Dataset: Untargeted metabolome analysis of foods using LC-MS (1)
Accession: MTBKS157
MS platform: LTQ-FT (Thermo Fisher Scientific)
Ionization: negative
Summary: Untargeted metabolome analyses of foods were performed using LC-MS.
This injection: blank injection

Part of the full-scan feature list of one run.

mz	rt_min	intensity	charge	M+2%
424.931	85.12	1.1e3	-	-
550.141	85.12	1.0e3	-	-
1354.016	85.12	9.9e2	-	-
483.725	85.12	9.4e2	-	-
570.199	85.12	9.3e2	-	-
620.181	85.12	9.1e2	-	-
502.188	85.12	9.0e2	-	-
844.458	85.12	8.8e2	-	-
786.444	85.12	8.4e2	-	-
552.138	85.12	7.5e2	-	-
1110.174	85.12	7.3e2	-	-
830.418	85.12	6.9e2	-	-
804.470	85.12	6.0e2	-	-
842.118	85.12	6.0e2	-	-
957.132	85.12	5.8e2	-	-
804.433	85.12	5.4e2	1	-
794.478	85.12	5.3e2	-	-
854.453	85.12	5.2e2	1	-
424.941	85.17	9.2e2	-	-
570.162	85.17	5.7e2	-	-
564.281	85.17	5.6e2	-	-
524.193	85.17	5.5e2	-	-
520.091	85.17	5.3e2	-	-
325.220	85.27	1.1e3	-	-
552.433	85.27	7.9e2	-	-
375.257	85.33	1.3e3	-	-
341.252	85.33	1.2e3	-	-
1104.826	85.33	7.0e2	-	-
408.268	85.33	6.6e2	-	-
241.181	85.33	5.5e2	-	-
315.254	85.39	8.1e2	-	-
321.225	85.39	6.2e2	-	-
359.262	85.44	1.5e3	-	-
325.238	85.44	5.3e2	-	-
394.577	85.50	9.5e2	-	-
690.504	85.55	1.8e3	-	-
1380.963	85.55	1.1e3	-	-
297.153	85.55	8.8e2	-	-
329.233	85.55	7.9e2	-	-
421.245	85.55	6.8e2	-	-
613.775	85.61	1.9e3	-	-
394.565	85.61	8.0e2	-	-
424.917	85.61	7.9e2	-	-
394.574	85.61	6.8e2	-	-
552.388	85.61	6.6e2	-	-
552.138	85.61	6.2e2	-	-
267.233	85.61	5.9e2	-	-
690.497	85.66	2.1e3	-	-
854.489	85.66	7.9e2	-	-
784.448	85.66	7.7e2	-	-
424.923	85.66	7.5e2	-	-
394.570	85.66	7.3e2	-	-
570.199	85.66	6.7e2	-	-
524.193	85.66	6.1e2	-	-
480.173	85.66	5.9e2	-	-
550.141	85.66	5.5e2	-	-
789.142	85.71	1.5e3	-	-
552.405	85.71	1.3e3	-	-
424.929	85.71	1.1e3	-	-
1104.782	85.71	9.2e2	-	-
920.659	85.71	8.6e2	-	-
502.187	85.71	6.9e2	-	-
368.270	85.71	5.2e2	-	-
340.239	85.77	8.0e2	-	-
613.762	85.77	7.9e2	-	-
380.977	85.82	6.1e2	-	-
331.249	85.88	1.6e3	1	-
394.581	85.88	8.2e2	-	-
690.510	85.93	1.9e3	-	-
613.792	85.93	1.9e3	-	-
339.200	85.93	1.6e3	-	-
359.262	85.93	1.5e3	-	-
789.133	85.99	1.1e3	-	-
197.191	85.99	6.1e2	-	-
519.965	86.05	6.8e2	-	-
314.242	86.05	6.4e2	-	-
690.522	86.10	1.5e3	-	-
552.422	86.10	9.8e2	-	-
285.207	86.10	8.5e2	-	-
515.150	86.10	7.6e2	-	-
315.254	86.10	6.7e2	-	-
460.353	86.10	6.2e2	-	-
299.026	86.10	6.0e2	-	-
223.207	86.10	5.8e2	-	-
552.414	86.16	1.3e3	-	-
424.936	86.16	1.1e3	-	-
394.584	86.16	9.8e2	-	-
502.194	86.16	7.3e2	-	-
575.071	86.16	7.3e2	-	-
1104.806	86.16	7.2e2	-	-
373.046	86.21	5.8e2	-	-
285.029	86.21	5.7e2	-	-
521.083	86.21	5.4e2	-	-
343.231	86.27	8.8e2	1	52
613.814	86.33	2.0e3	-	-
789.183	86.33	1.5e3	-	-
424.953	86.33	1.1e3	-	-
1381.037	86.38	1.1e3	-	-
552.428	86.38	1.0e3	-	-
375.257	86.38	1.0e3	-	-
